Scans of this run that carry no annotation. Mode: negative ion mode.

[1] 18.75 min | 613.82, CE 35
230.87 (29), 496.19 (45), 522.11 (24), 522.88 (28), 525.71 (27), 528.04 (13), 548.01 (15), 551.90 (22), 558.38 (17), 560.29 (71), 567.13 (44), 568.22 (18), 568.94 (38), 581.32 (92), 583.42 (48), 586.81 (9), 590.50 (100), 593.45 (15), 595.55 (33)

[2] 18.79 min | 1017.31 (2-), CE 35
857.39 (5), 999.19 (4), 1053.26 (2), 1807.11 (2), 1833.20 (3), 1883.17 (3), 1900.81 (2), 1925.21 (2), 1930.03 (3), 1934.83 (2), 1937.45 (2), 1965.24 (3), 1967.61 (9), 1969.73 (2), 1970.55 (2), 1973.92 (13), 1977.81 (15), 1984.86 (3), 1990.55 (100), 1991.55 (4), 1992.30 (2), 1993.23 (30), 1998.52 (12)

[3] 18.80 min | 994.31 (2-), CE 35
492.22 (7), 630.41 (14), 920.53 (12), 947.97 (26), 969.05 (28), 971.21 (7), 976.48 (26), 986.73 (30), 1154.46 (10), 1708.48 (7), 1803.18 (13), 1881.74 (8), 1891.60 (43), 1897.72 (17), 1900.54 (68), 1905.88 (8), 1907.42 (14), 1920.82 (12), 1928.86 (7), 1950.76 (22), 1952.97 (20), 1954.16 (46), 1957.96 (10), 1962.98 (11), 1964.03 (100), 1981.30 (50), 1982.52 (9), 1987.32 (54)

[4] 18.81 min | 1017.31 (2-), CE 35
964.71 (27), 978.71 (4), 998.67 (13), 999.44 (3), 1643.17 (5), 1671.47 (4), 1826.14 (7), 1847.23 (4), 1849.20 (4), 1904.87 (5), 1920.17 (100), 1921.92 (6), 1926.24 (2), 1940.71 (2), 1942.77 (4), 1944.02 (4), 1963.08 (10), 1970.74 (7), 1973.41 (5), 1977.34 (4), 1979.31 (11), 1980.09 (4), 1982.22 (5), 1987.06 (4), 1995.31 (12), 1996.58 (3), 1997.92 (8), 1999.78 (17)

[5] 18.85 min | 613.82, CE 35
271.94 (38), 406.96 (15), 508.14 (27), 525.08 (8), 525.77 (25), 567.54 (100), 568.23 (19), 569.38 (37), 572.57 (10), 577.99 (14), 589.56 (17), 591.20 (12), 595.89 (44), 604.43 (11), 613.53 (30)

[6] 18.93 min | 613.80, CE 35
354.67 (37), 517.22 (11), 521.93 (17), 524.85 (19), 525.96 (24), 551.95 (23), 560.91 (61), 567.09 (12), 568.05 (27), 569.79 (66), 570.83 (10), 590.28 (32), 591.32 (100), 595.17 (35), 596.02 (27), 597.18 (68), 604.43 (26), 605.32 (57)

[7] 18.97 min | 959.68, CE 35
880.93 (100), 938.23 (46)

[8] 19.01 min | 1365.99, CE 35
1105.95 (47), 1206.24 (100), 1345.82 (27), 1347.24 (69)

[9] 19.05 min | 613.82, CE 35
498.06 (9), 512.94 (19), 523.90 (30), 525.88 (38), 538.00 (18), 567.85 (46), 569.54 (100), 584.06 (18), 595.69 (30), 605.63 (76)

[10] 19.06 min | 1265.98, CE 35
507.77 (12), 1006.06 (3), 1105.93 (100)

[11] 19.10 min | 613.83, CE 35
468.06 (10), 525.55 (81), 544.07 (9), 566.73 (54), 567.57 (71), 568.82 (48), 581.03 (31), 586.55 (45), 590.45 (100), 594.95 (17), 595.89 (92), 604.21 (31)

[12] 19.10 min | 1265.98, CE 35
844.31 (14), 1006.00 (7), 1105.89 (100), 1217.35 (8), 1265.61 (7)

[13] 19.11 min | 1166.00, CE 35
1006.03 (100), 1049.39 (8), 1063.51 (44)

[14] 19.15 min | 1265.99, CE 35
747.61 (14), 1006.00 (34), 1069.15 (20), 1105.77 (100), 1106.41 (51)

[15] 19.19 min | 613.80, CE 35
540.65 (50), 542.82 (22), 567.05 (46), 568.37 (100), 572.60 (38), 576.67 (32), 591.46 (16), 595.17 (39), 595.91 (20), 604.84 (24), 606.89 (51)

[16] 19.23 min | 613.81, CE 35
455.09 (36), 525.92 (94), 567.76 (10), 569.39 (18), 581.85 (20), 595.31 (100), 595.93 (5), 596.78 (14), 599.34 (45), 605.30 (10)

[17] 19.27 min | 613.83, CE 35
309.13 (57), 371.78 (28), 523.95 (30), 524.84 (29), 525.96 (19), 551.73 (26), 561.18 (33), 567.82 (70), 569.74 (14), 585.61 (29), 586.48 (15), 595.88 (56), 596.55 (95), 605.86 (100)

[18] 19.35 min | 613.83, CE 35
206.55 (8), 437.92 (7), 465.73 (8), 495.93 (6), 521.76 (6), 522.59 (24), 524.84 (6), 525.89 (21), 529.42 (10), 567.84 (100), 569.88 (22), 578.36 (32), 582.52 (50), 586.00 (30), 592.40 (49), 595.46 (86), 596.91 (24), 604.11 (6), 613.46 (35)

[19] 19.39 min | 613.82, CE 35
474.68 (51), 476.49 (16), 481.96 (24), 492.84 (32), 523.87 (35), 524.83 (13), 533.45 (59), 567.89 (37), 570.56 (28), 584.54 (48), 595.26 (50), 596.16 (100), 605.04 (16)

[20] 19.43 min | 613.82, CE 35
345.16 (9), 467.94 (15), 470.20 (50), 492.28 (9), 525.96 (47), 527.11 (12), 528.51 (20), 540.05 (20), 541.03 (40), 542.00 (12), 543.54 (9), 552.77 (7), 567.51 (36), 569.94 (9), 576.65 (32), 577.52 (15), 585.83 (19), 593.60 (15), 595.47 (54), 596.23 (100), 604.26 (39)

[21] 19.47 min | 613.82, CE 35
525.87 (6), 568.24 (11), 583.01 (9), 590.12 (100), 591.17 (16), 593.90 (9), 596.98 (12), 613.83 (14)

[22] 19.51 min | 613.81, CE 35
320.93 (12), 405.96 (9), 482.45 (9), 523.75 (8), 525.73 (40), 545.87 (28), 560.47 (35), 567.14 (65), 568.10 (44), 573.80 (15), 580.88 (14), 588.98 (27), 590.39 (100), 595.29 (9), 595.95 (9), 604.48 (40)

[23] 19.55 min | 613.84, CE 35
525.87 (73), 545.17 (6), 567.74 (100), 569.52 (68), 583.04 (18), 586.76 (23), 590.23 (23), 595.56 (24), 598.80 (7), 601.42 (27)

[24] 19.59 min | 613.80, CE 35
497.76 (25), 523.81 (100), 526.19 (33), 567.76 (41), 573.27 (81), 580.57 (44), 581.37 (19), 589.37 (54), 590.67 (62)

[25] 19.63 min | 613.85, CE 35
467.82 (18), 468.76 (26), 515.21 (39), 523.89 (21), 525.78 (51), 545.69 (52), 560.84 (100), 567.86 (74), 569.31 (31), 571.81 (52), 590.13 (50), 590.74 (26), 591.66 (34), 596.12 (55), 604.27 (71)

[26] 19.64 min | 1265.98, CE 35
1006.02 (11), 1106.07 (100), 1201.02 (8)

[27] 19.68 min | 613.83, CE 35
525.61 (64), 560.83 (38), 567.87 (31), 569.73 (37), 570.37 (100), 590.29 (72), 595.90 (33)

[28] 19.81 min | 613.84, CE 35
323.03 (7), 466.94 (15), 508.01 (14), 523.50 (7), 525.56 (23), 543.79 (60), 545.62 (8), 567.68 (100), 570.10 (22), 573.15 (33), 576.89 (15), 591.11 (37), 595.79 (51)

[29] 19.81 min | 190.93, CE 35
146.86 (100)

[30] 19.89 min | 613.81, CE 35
467.68 (9), 498.93 (15), 518.05 (13), 523.94 (8), 525.92 (18), 558.24 (19), 567.83 (24), 568.90 (46), 569.71 (9), 583.85 (10), 587.56 (6), 590.48 (37), 591.16 (24), 594.23 (8), 595.82 (36), 596.48 (5), 604.84 (100)

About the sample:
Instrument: LTQ-FT (Thermo Fisher Scientific)
Run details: a blank or control run
Project: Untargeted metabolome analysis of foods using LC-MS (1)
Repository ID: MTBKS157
